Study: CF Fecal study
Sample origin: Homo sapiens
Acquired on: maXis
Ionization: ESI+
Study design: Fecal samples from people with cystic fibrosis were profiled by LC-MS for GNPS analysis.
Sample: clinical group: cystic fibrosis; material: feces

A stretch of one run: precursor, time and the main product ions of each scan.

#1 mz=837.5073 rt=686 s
MZ | 99.042 | 133.084 | 144.077 | 145.048 | 149.094 | 165.091 | 166.090 | 177.113 | 188.104 | 210.115 | 221.138 | 249.112 | 250.111 | 265.105 | 265.162 | 273.112 | 293.136 | 294.138 | 333.156 | 555.403 | 556.403 | 701.383 | 833.054 | 833.551 | 835.029 | 835.530 | 835.640 | 837.509
height | 38 | 133 | 193 | 37 | 55 | 210 | 315 | 76 | 73 | 48 | 72 | 77 | 31 | 87 | 41 | 34 | 131 | 28 | 31 | 81 | 30 | 38 | 47 | 33 | 452 | 478 | 35 | 1000

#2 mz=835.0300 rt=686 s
MZ | 99.046 | 122.064 | 133.085 | 144.076 | 145.048 | 149.094 | 163.111 | 165.090 | 166.090 | 177.111 | 179.099 | 188.103 | 210.116 | 215.145 | 221.138 | 249.112 | 250.114 | 265.107 | 265.162 | 273.112 | 283.176 | 293.136 | 294.139 | 555.404 | 556.406 | 832.553 | 833.054 | 835.032
height | 75 | 96 | 439 | 410 | 75 | 193 | 84 | 716 | 327 | 371 | 78 | 239 | 106 | 88 | 241 | 225 | 83 | 253 | 95 | 84 | 75 | 306 | 124 | 164 | 157 | 336 | 345 | 1000

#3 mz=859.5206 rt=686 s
MZ | 95.082 | 117.091 | 133.085 | 144.075 | 149.097 | 165.089 | 166.091 | 177.114 | 188.103 | 210.115 | 221.137 | 232.128 | 249.115 | 264.268 | 265.104 | 273.112 | 293.138 | 359.294 | 520.507 | 555.397 | 556.408 | 849.035 | 855.063 | 855.579 | 857.043 | 857.546 | 857.951 | 859.521
height | 89 | 98 | 532 | 929 | 181 | 482 | 540 | 214 | 211 | 198 | 159 | 110 | 134 | 98 | 118 | 112 | 187 | 88 | 94 | 99 | 149 | 118 | 146 | 143 | 816 | 774 | 87 | 1000

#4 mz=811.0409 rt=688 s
MZ | 133.086 | 144.075 | 149.095 | 150.098 | 165.090 | 166.091 | 177.112 | 184.072 | 188.102 | 210.116 | 219.118 | 221.138 | 249.111 | 252.269 | 264.268 | 265.105 | 265.271 | 282.277 | 283.175 | 293.138 | 555.403 | 556.407 | 612.600 | 630.617 | 631.620 | 792.669 | 793.681 | 811.043
height | 525 | 165 | 221 | 89 | 710 | 603 | 391 | 169 | 298 | 255 | 134 | 197 | 448 | 133 | 1000 | 144 | 184 | 134 | 117 | 317 | 304 | 96 | 120 | 241 | 147 | 274 | 248 | 434

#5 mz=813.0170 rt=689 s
MZ | 99.044 | 117.089 | 133.085 | 144.075 | 149.096 | 165.089 | 166.089 | 177.111 | 184.073 | 188.103 | 221.136 | 247.094 | 249.112 | 264.268 | 265.270 | 273.113 | 282.278 | 293.139 | 427.356 | 428.358 | 555.402 | 630.612 | 631.620 | 792.670 | 793.674 | 810.536 | 811.038 | 813.019
height | 150 | 118 | 545 | 554 | 160 | 679 | 571 | 363 | 281 | 252 | 185 | 121 | 398 | 1000 | 190 | 166 | 154 | 265 | 241 | 312 | 134 | 148 | 136 | 223 | 185 | 251 | 435 | 985

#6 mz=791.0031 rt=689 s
MZ | 133.086 | 144.076 | 165.090 | 166.090 | 177.112 | 188.103 | 249.111 | 293.137 | 319.261 | 407.313 | 408.316 | 409.319 | 555.402 | 788.525 | 789.026 | 791.004
height | 56 | 54 | 76 | 46 | 44 | 26 | 35 | 40 | 30 | 1000 | 215 | 36 | 21 | 41 | 35 | 110

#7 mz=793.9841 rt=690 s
MZ | 144.076 | 165.090 | 166.090 | 177.111 | 249.113 | 293.139 | 407.313 | 408.316 | 409.320 | 791.004 | 791.506 | 792.006 | 793.982
height | 34 | 65 | 30 | 40 | 24 | 31 | 1000 | 268 | 36 | 98 | 135 | 59 | 170

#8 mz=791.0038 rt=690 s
MZ | 165.091 | 407.315 | 408.317 | 409.320 | 791.005
height | 25 | 1000 | 247 | 27 | 58

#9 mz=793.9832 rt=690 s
MZ | 319.259 | 407.314 | 408.317 | 409.318 | 791.004 | 791.505 | 792.008 | 793.984
height | 23 | 1000 | 255 | 36 | 35 | 40 | 21 | 94

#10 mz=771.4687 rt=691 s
MZ | 113.059 | 133.086 | 144.076 | 145.049 | 149.096 | 165.089 | 166.091 | 177.111 | 184.075 | 188.102 | 195.120 | 221.138 | 232.130 | 249.112 | 265.104 | 293.138 | 294.140 | 320.149 | 348.169 | 555.406 | 556.401 | 760.481 | 761.473 | 767.517 | 768.992 | 769.492 | 769.680 | 771.468
height | 35 | 79 | 131 | 46 | 47 | 205 | 188 | 72 | 66 | 50 | 31 | 35 | 30 | 67 | 59 | 79 | 29 | 31 | 32 | 80 | 35 | 65 | 29 | 34 | 487 | 525 | 41 | 1000

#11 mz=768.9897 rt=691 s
MZ | 99.044 | 102.069 | 133.085 | 144.075 | 149.095 | 165.091 | 166.089 | 177.112 | 179.103 | 188.102 | 193.123 | 210.114 | 221.136 | 222.149 | 232.126 | 249.112 | 265.106 | 265.166 | 273.113 | 293.136 | 294.139 | 511.377 | 543.815 | 555.401 | 567.293 | 766.514 | 767.016 | 768.992
height | 92 | 63 | 283 | 281 | 161 | 365 | 385 | 254 | 104 | 144 | 66 | 106 | 142 | 58 | 67 | 258 | 121 | 73 | 84 | 318 | 84 | 72 | 62 | 140 | 63 | 237 | 241 | 1000

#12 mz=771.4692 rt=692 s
MZ | 99.043 | 133.085 | 144.076 | 149.095 | 163.111 | 165.090 | 166.091 | 177.111 | 178.118 | 184.072 | 188.101 | 193.119 | 247.098 | 249.112 | 265.107 | 273.120 | 283.175 | 293.138 | 294.143 | 511.377 | 555.400 | 745.415 | 760.474 | 760.973 | 768.015 | 768.991 | 769.492 | 771.469
height | 11 | 48 | 62 | 24 | 14 | 88 | 51 | 40 | 11 | 24 | 27 | 12 | 12 | 41 | 13 | 10 | 10 | 64 | 13 | 10 | 14 | 11 | 15 | 11 | 15 | 300 | 305 | 1000
